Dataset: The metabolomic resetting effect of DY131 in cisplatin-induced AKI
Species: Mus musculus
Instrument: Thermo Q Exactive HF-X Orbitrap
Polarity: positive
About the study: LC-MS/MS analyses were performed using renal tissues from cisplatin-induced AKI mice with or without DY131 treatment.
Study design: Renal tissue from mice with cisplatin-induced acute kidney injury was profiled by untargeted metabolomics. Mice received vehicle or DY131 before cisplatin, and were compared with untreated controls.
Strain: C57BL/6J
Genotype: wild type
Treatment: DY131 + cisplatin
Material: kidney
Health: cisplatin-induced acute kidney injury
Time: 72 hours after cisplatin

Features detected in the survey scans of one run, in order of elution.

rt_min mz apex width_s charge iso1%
2.94 186.2 1.7e5 4 - -
2.94 88.1 1.3e5 10 - -
2.94 385.3 1.3e5 5 - -
2.95 102.1 2.7e5 41 - -
2.95 678.5 1.9e5 4 - -
2.95 384.1 1.5e5 4 - -
2.95 74.1 1.1e5 9 - -
2.95 167.1 8.7e4 5 - -
2.97 208.2 2.9e5 67 - -
2.97 126.1 2.4e5 11 - -
2.97 140.1 1.8e5 6 - -
2.97 724.5 1.3e5 4 - -
2.97 341.3 1.3e5 4 - -
2.97 310.2 9.3e4 4 - -
2.97 194.2 7.1e4 4 - -
2.97 130.1 6.5e4 4 - -
2.98 97.1 2.7e5 14 - -
2.98 206.1 2.3e5 10 - -
2.98 288.3 1.6e5 5 - -
2.98 326.1 1.4e5 5 - -
2.98 150.1 1.1e5 7 - -
2.98 162.1 1.0e5 7 - -
2.98 153.1 9.4e4 7 - -
2.98 95.1 8.2e4 6 - -
2.98 824.6 7.4e4 5 - -
2.98 127.1 6.5e4 4 - -
3.00 104.1 3.8e5 13 - -
3.00 154.1 2.5e5 4 - -
3.00 120.1 2.2e5 6 - -
3.00 247.1 1.9e5 6 - -
3.00 452.2 1.5e5 3 - -
3.00 323.1 1.2e5 4 - -
3.00 141.1 6.0e4 4 - -
3.03 86.1 2.2e5 5 - -
3.09 94.0 3.0e5 8 - -
3.10 89.2 2.0e5 10 - -
3.15 126.0 3.0e5 7 - -
3.15 305.2 2.6e5 4 - -
3.15 208.2 2.5e5 15 - -
3.15 808.6 2.2e5 12 - -
